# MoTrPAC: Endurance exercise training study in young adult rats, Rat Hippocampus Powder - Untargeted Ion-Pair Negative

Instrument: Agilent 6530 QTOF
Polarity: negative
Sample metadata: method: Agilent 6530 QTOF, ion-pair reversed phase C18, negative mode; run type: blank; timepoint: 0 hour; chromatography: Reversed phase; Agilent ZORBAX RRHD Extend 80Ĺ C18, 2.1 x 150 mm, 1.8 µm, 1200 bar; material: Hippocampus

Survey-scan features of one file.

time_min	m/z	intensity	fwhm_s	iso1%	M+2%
17.07	614.251	2.2e3	11	32	-
17.07	617.226	2.1e3	10	28	-
17.12	551.032	2.4e3	118	-	-
17.15	141.017	2.3e3	10	-	-
17.20	766.563	5.9e3	63	-	-
17.20	763.588	4.2e3	64	-	-
17.20	598.969	2.5e3	28	-	-
17.22	409.312	4.8e3	7	30	-
17.25	761.582	2.5e4	64	-	-
17.32	883.619	3.8e3	38	-	-
17.37	805.626	5.5e3	28	-	-
17.37	824.610	2.6e3	34	-	-
17.38	792.585	3.3e3	25	-	-
17.40	816.576	2.8e3	42	-	-
17.42	474.978	3.2e3	126	-	-
17.45	668.628	9.5e3	43	38	-
17.45	728.646	7.1e3	45	46	-
17.45	843.583	3.0e3	66	-	-
17.45	865.592	2.9e3	25	-	-
17.48	731.623	1.4e4	43	-	-
